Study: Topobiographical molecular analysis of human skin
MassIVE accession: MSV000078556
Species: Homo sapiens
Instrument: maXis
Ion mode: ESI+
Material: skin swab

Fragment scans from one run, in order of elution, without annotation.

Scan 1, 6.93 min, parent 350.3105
Peak m/z: 85.888,89.055,107.067,113.125,116.112,133.083,151.094,152.098,153.098,154.105,178.995,183.209,217.191,251.196,252.234,255.084,271.264,279.080,289.264,312.258,329.183,331.257,333.297,334.304,341.694
INTENSITY: 4,5,6,5,5,17,100,14,4,5,5,4,5,4,4,5,7,4,5,4,4,5,30,5,4

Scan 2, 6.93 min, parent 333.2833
Peak m/z: 105.032,107.067,133.084,135.116,149.059,150.062,150.131,151.096,160.991,313.197,331.261
INTENSITY: 27,5,12,5,100,10,6,24,6,5,5

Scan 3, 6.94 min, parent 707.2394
Peak m/z: 110.068,147.085,203.066,219.126,227.128,227.241,295.185,337.124,344.157,347.214,363.172,365.134,366.137,366.186,367.140,395.268,404.768,417.258,421.200,476.325,505.327,546.437,547.442,686.516,692.450,703.537,704.541
INTENSITY: 5,4,7,4,4,5,5,6,5,4,4,100,27,4,7,5,4,4,5,4,4,5,4,5,4,15,11

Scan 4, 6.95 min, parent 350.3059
Peak m/z: 133.087,151.095,152.096,173.141,183.209,211.096,227.118,250.856,255.094,263.110,286.085,333.298,334.303,335.294,338.179,348.247
INTENSITY: 15,100,20,8,16,6,6,7,7,7,6,41,20,8,6,12

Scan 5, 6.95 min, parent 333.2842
Peak m/z: 97.103,105.032,149.058,150.060,151.063,151.095,153.066,245.058,313.067,313.200
INTENSITY: 6,28,100,13,11,14,6,5,6,5

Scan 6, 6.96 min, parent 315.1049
Peak m/z: 105.033,106.035,107.033,115.058,117.003,133.084,143.088,149.058,150.062,173.055,177.088,185.118,193.083,265.178,288.106,299.143,313.157
INTENSITY: 36,5,4,4,4,5,4,100,12,4,10,5,4,4,4,4,7

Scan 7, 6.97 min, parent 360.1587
Peak m/z: 105.032,106.036,163.073,164.076,218.982,219.179,282.017,357.289
INTENSITY: 28,9,100,14,4,5,4,6

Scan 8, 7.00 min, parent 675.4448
Peak m/z: 117.092,177.110,337.103,338.103,365.135,366.142
INTENSITY: 5,4,52,5,100,13

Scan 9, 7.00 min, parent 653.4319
Peak m/z: 321.107,337.102,338.106,339.104,365.137
INTENSITY: 4,100,31,9,4

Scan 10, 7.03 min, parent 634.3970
Peak m/z: 118.091,127.151,133.088,320.145,337.104,338.098,365.140,392.250,408.323,423.305,426.307,443.349,484.728,488.328,495.264,592.774,604.703,615.400,619.840,622.922,625.906,626.403,627.322,630.438,631.238,631.449,631.945,632.248,632.457
INTENSITY: 8,9,9,8,45,14,9,8,8,9,10,17,9,8,8,8,8,8,9,13,14,8,8,10,29,100,47,9,34

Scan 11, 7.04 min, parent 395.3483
Peak m/z: 91.049,105.068,107.081,109.101,125.131,131.084,133.088,133.098,134.103,139.149,141.161,145.099,146.102,147.115,151.145,157.098,159.115,160.113,161.131,173.131,177.111,183.209,187.143,195.121,196.123,213.160,217.194,227.179,241.194,247.244,255.209,275.271,289.286,377.322,378.330,393.350
INTENSITY: 13,12,14,13,22,23,29,37,16,13,14,58,19,29,12,13,76,13,17,27,12,19,13,100,20,16,12,12,17,23,18,26,28,94,26,12

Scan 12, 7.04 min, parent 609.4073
Peak m/z: 123.046,130.085,133.082,144.084,159.114,163.074,164.085,221.111,243.098,267.151,295.228,349.314,365.133,366.133,367.142,369.142,395.362,396.221,396.367,401.224,411.364,417.080,449.200,465.419,469.164,483.376,506.360,526.081,588.406,600.919,601.418,603.401,603.883,606.826,607.387,607.418
INTENSITY: 11,16,21,15,14,100,11,21,11,22,12,14,16,11,14,14,38,12,19,19,21,13,11,11,11,11,12,11,12,23,45,19,12,11,17,16

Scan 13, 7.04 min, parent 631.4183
Peak m/z: 189.013,261.109,262.111,287.085,337.101,409.124,410.126,507.195,508.201,629.234,629.498
INTENSITY: 4,21,7,6,7,25,11,9,4,100,4

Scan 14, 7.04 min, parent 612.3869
Peak m/z: 105.035,124.076,133.085,135.114,147.111,203.159,243.160,267.157,289.143,329.306,332.170,337.100,365.146,389.942,393.799,395.363,396.368,440.303,446.822,447.377,463.307,487.340,488.152,495.334,503.331,510.803,592.915,600.925,601.424,601.936,603.402,609.438,609.940,610.436
INTENSITY: 12,17,17,12,12,12,12,19,12,21,12,19,14,16,13,74,37,14,13,19,12,12,13,12,13,12,14,19,26,20,15,100,90,61

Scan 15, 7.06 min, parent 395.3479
Peak m/z: 95.084,105.068,107.083,109.098,111.115,125.129,129.064,131.082,133.083,133.100,144.090,145.099,146.109,147.111,157.099,159.115,161.129,163.145,173.129,187.143,195.121,203.177,215.181,221.225,241.194,247.241,255.212,256.209,275.275,289.286,313.292,325.290,353.319,377.322,378.325,393.299
INTENSITY: 8,16,7,6,5,7,7,6,13,29,7,15,8,14,15,27,6,8,6,6,100,7,6,7,8,10,15,7,13,6,8,6,6,21,11,10

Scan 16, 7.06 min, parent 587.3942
Peak m/z: 111.082,133.084,155.100,177.092,177.116,178.118,199.088,206.000,218.039,221.140,239.181,249.055,264.243,265.155,265.712,276.155,285.090,287.145,301.217,328.188,371.245,424.715,441.108,480.791,502.787,524.283,544.623,547.750,559.365,578.907,579.413,579.923,581.487,581.842,581.889,582.379
INTENSITY: 24,38,25,21,33,21,26,21,24,51,21,28,22,23,24,22,23,34,22,21,34,23,23,25,24,22,22,22,24,100,65,38,28,30,23,25

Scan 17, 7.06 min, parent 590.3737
Peak m/z: 102.065,107.082,133.084,144.082,168.978,177.109,221.140,243.145,245.142,251.115,285.130,289.149,292.275,337.103,371.218,377.214,438.323,480.801,501.932,525.291,549.091,567.345,569.297,571.905,573.384,578.911,579.409,579.914,581.386,581.887,582.396,587.420,587.923,588.291,588.421,588.469
INTENSITY: 13,9,22,16,11,20,16,11,10,9,10,12,10,21,10,13,11,10,11,11,9,10,10,9,11,26,18,11,22,10,10,86,100,11,40,10

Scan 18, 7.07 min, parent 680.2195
Peak m/z: 337.104,338.106,339.100,365.133,366.135,367.141
INTENSITY: 58,19,4,100,25,6

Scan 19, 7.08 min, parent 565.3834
Peak m/z: 89.061,124.079,133.083,144.077,151.095,177.110,200.015,249.156,309.681,317.699,330.964,333.183,338.099,347.200,348.108,349.772,365.118,444.308,459.285,461.269,497.505,523.176,546.830,556.641,556.893,557.397,557.899,559.368,563.350
INTENSITY: 12,27,49,15,13,20,13,12,12,12,13,18,13,12,11,12,12,11,12,28,13,12,13,12,100,24,31,60,16

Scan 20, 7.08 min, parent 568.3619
Peak m/z: 133.084,149.060,177.107,276.211,316.234,333.186,348.728,377.218,436.095,436.776,458.781,461.264,539.707,556.892,557.396,557.536,557.897,559.374,559.875,560.339,560.384,564.354,565.365,565.408,565.911,566.410
INTENSITY: 18,8,13,8,10,9,8,11,8,8,8,7,9,36,23,8,21,23,11,9,8,9,11,66,100,44

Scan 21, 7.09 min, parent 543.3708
Peak m/z: 109.098,132.884,133.083,145.095,149.091,177.109,213.169,229.142,243.154,254.147,261.140,269.087,273.143,329.306,333.200,337.100,368.954,394.297,413.761,437.217,509.997,513.362,524.418,534.032,534.881,534.944,535.387,535.886,537.361,537.861,538.361,538.401,540.464
INTENSITY: 19,12,17,13,14,21,13,12,13,17,15,12,13,14,12,34,14,12,14,13,13,17,16,13,100,13,82,57,51,24,13,15,18

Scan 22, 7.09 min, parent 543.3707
Peak m/z: 124.078,133.084,155.177,177.114,195.119,265.168,273.176,295.691,296.187,298.171,307.164,327.253,337.102,457.675,482.267,507.490,508.003,510.004,526.370,527.359,534.776,534.880,535.382,535.883,537.013,537.360,537.859,538.367,541.297,541.343,541.437
INTENSITY: 9,31,13,12,8,8,8,8,8,8,9,9,14,7,9,12,7,8,13,8,8,100,69,11,8,20,16,8,9,8,9

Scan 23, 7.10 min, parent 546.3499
Peak m/z: 102.066,133.086,197.224,199.124,285.277,286.216,325.844,337.102,352.256,407.003,427.301,436.772,437.262,439.241,479.298,481.289,493.323,502.854,523.319,534.884,535.382,535.892,537.361,537.862,538.363,539.195,542.288,543.393,543.898,544.396
INTENSITY: 15,23,13,8,7,7,7,17,7,7,12,7,12,11,7,8,7,7,8,39,43,12,25,32,7,8,7,100,67,36

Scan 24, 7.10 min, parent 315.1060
Peak m/z: 95.086,105.033,105.070,109.104,133.094,149.058,150.063,151.063,153.002,162.990,177.090,198.992,214.865,217.165,229.021,230.078,240.055,255.224,263.194,285.930,313.017,313.162,313.236
INTENSITY: 7,14,5,5,4,100,16,4,5,5,6,4,5,4,5,4,5,4,4,4,5,9,5

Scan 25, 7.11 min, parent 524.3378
Peak m/z: 102.066,117.089,133.084,166.089,277.106,327.192,331.199,414.781,417.228,491.052,491.435,506.360,507.363,512.869,513.371,513.870,514.375,515.346,515.848,516.350,516.852,517.335,521.212,521.384,521.884,522.215,522.385
INTENSITY: 11,11,22,7,8,8,7,9,11,9,7,7,13,90,57,26,19,56,61,15,11,7,29,100,88,30,45

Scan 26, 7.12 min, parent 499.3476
Peak m/z: 105.030,117.091,133.084,199.133,210.118,230.145,243.148,254.137,255.100,265.159,285.274,295.696,298.164,330.230,389.189,392.750,393.752,395.715,423.409,443.307,479.302,490.856,491.359,491.860,492.363,493.335,493.842,494.335,496.376,497.266,497.370
INTENSITY: 10,10,14,15,14,10,10,15,10,11,14,14,21,10,10,16,12,12,10,10,10,100,69,38,20,42,16,12,10,10,10

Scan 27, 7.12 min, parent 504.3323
Peak m/z: 117.089,177.111,188.101,193.124,221.137,239.141,254.146,286.276,298.166,308.217,333.191,353.216,372.264,375.189,384.239,395.215,395.727,406.245,435.112,493.332,493.832,494.334,494.838,501.848,502.348,502.582,504.326
INTENSITY: 7,12,8,8,10,7,7,7,8,7,8,9,7,8,8,14,12,7,7,54,25,7,10,100,61,7,63

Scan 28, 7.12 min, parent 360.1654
Peak m/z: 105.032,106.035,163.074,164.077
INTENSITY: 31,6,100,20

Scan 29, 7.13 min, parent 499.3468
Peak m/z: 133.085,177.090,265.162,329.305,377.211,384.234,392.742,395.228,395.717,482.341,490.856,491.358,491.856,493.334,493.836,494.339
INTENSITY: 12,8,5,4,5,6,7,7,5,5,100,35,11,28,16,6

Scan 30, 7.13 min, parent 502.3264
Peak m/z: 125.084,133.083,164.104,170.128,177.112,188.118,221.131,285.276,295.698,297.190,327.751,334.186,377.200,384.238,392.748,395.229,395.729,449.314,471.323,482.830,490.856,491.358,491.856,492.357,493.335,493.834,494.332,494.837,499.368,499.872,499.918,500.369
INTENSITY: 6,10,6,6,10,6,11,18,8,6,7,8,8,6,10,16,7,7,5,6,100,33,30,6,52,34,12,10,94,49,8,35

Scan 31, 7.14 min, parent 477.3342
Peak m/z: 89.059,221.134,285.274,308.716,329.303,333.192,363.225,370.732,371.237,373.213,373.722,421.236,424.818,446.817,460.353,460.823,468.844,469.344,469.842,470.346,471.322,471.820,472.323,475.298
INTENSITY: 4,7,7,5,5,5,4,5,6,4,6,6,10,4,6,6,100,29,17,10,40,30,12,6

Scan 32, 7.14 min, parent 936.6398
Peak m/z: 131.071,133.084,155.107,168.088,191.085,193.124,195.108,203.051,203.102,221.141,225.100,227.157,247.095,264.990,269.139,285.271,337.105,369.129,369.229,371.161,373.226,427.211,465.323,481.411,562.341,620.087,631.207,639.466,731.609,745.869,747.499,761.446,773.420,919.665,933.576,933.905
INTENSITY: 37,63,37,48,31,34,32,37,37,39,44,31,31,34,37,32,35,37,31,44,27,31,31,40,40,31,40,34,35,39,34,35,31,100,26,32

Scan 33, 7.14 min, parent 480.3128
Peak m/z: 133.082,141.114,144.077,177.110,199.138,286.206,286.279,329.298,362.221,362.730,370.731,371.234,373.207,377.209,381.194,426.832,459.272,460.325,460.835,468.843,469.345,469.850,470.349,471.321,471.822,472.326,472.825,477.353,477.860,478.317
INTENSITY: 23,16,9,37,10,9,16,13,18,16,14,11,9,13,8,9,10,11,12,100,71,54,11,82,72,22,10,53,52,9

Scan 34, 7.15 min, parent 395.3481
Peak m/z: 91.053,95.082,105.068,107.085,108.086,109.099,115.054,117.070,118.073,119.084,125.136,130.073,131.086,133.098,143.080,144.091,145.099,147.117,159.114,171.118,173.132,187.144,201.158,213.159,227.178,241.195,247.239,255.210,261.260,275.266,283.244,289.284,290.286,301.286,313.287,327.293
INTENSITY: 20,20,44,36,18,29,16,24,22,25,19,16,41,47,24,18,79,39,100,16,39,40,17,20,36,21,18,63,24,56,18,28,18,16,33,17

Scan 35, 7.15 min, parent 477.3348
Peak m/z: 117.089,133.086,144.076,210.112,221.130,221.174,232.128,234.749,276.151,285.271,296.200,317.706,328.260,362.221,362.727,370.735,372.234,372.300,373.218,373.708,374.262,375.193,379.728,460.327,468.842,469.347,469.842,470.346,470.852,471.318,471.820,472.319
INTENSITY: 7,15,5,5,8,5,5,5,5,9,5,5,8,5,11,7,5,5,7,5,8,6,5,7,100,42,26,10,9,65,25,7

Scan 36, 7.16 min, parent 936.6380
Peak m/z: 113.058,133.086,157.080,169.097,205.125,227.139,247.148,267.176,347.253,356.733,372.169,381.023,473.773,495.304,534.326,622.293,643.317,644.826,719.671,827.119,901.139,919.675,920.655,921.690,933.581
INTENSITY: 50,52,55,48,100,63,48,57,43,80,52,63,50,60,50,68,63,52,48,50,52,60,98,52,75

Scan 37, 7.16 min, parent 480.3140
Peak m/z: 97.103,133.086,141.114,150.066,177.113,195.119,222.150,265.152,298.168,352.260,362.216,370.735,373.211,373.719,377.215,429.288,457.327,468.844,469.042,469.343,469.841,470.348,471.321,471.823,472.319,472.824,477.358,477.419,477.856,478.359
INTENSITY: 15,31,25,15,25,15,13,13,13,13,20,20,23,14,20,17,13,76,13,76,52,18,100,77,15,17,28,17,49,14

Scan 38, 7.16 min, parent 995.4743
Peak m/z: 101.058,105.030,111.043,129.053,177.089,178.090,183.101,201.108,202.112,232.137,255.158,273.169,274.169,377.192,378.191,383.211,401.215,402.211,473.273,474.276,577.297,578.309,579.304,595.313,601.321,602.323,673.372,674.413,777.404,778.399,801.428,802.429,803.427,905.448,923.483,977.511
INTENSITY: 12,43,27,26,100,30,18,43,14,8,17,68,9,70,24,9,27,9,42,13,34,26,11,15,43,16,11,8,26,29,37,18,8,16,8,23

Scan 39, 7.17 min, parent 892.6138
Peak m/z: 91.053,105.066,117.084,133.090,161.120,199.099,219.038,219.114,221.132,227.130,243.015,246.155,255.134,258.119,263.142,304.278,311.275,333.149,350.948,355.214,365.137,397.237,427.215,461.379,505.282,595.667,609.773,705.416,784.857,787.561,820.289,875.633,876.639,877.643,889.539,891.063
INTENSITY: 37,33,28,31,42,28,30,33,28,42,28,31,30,33,31,36,33,31,36,28,33,31,30,30,30,30,34,30,31,36,34,100,37,37,37,31

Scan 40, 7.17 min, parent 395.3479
Peak m/z: 95.083,105.031,107.082,116.056,117.069,129.066,133.103,143.080,145.101,146.100,147.114,159.117,173.130,177.092,195.122,196.125,199.155,207.214,213.162,216.178,219.141,219.212,241.200,251.041,255.206,256.206,261.253,269.218,275.275,276.277,283.239,287.273,297.260,377.327,378.381,393.283
INTENSITY: 34,30,18,22,19,38,39,24,27,34,35,100,28,58,25,21,22,24,29,18,23,20,23,23,71,21,21,19,18,18,23,20,27,22,20,21
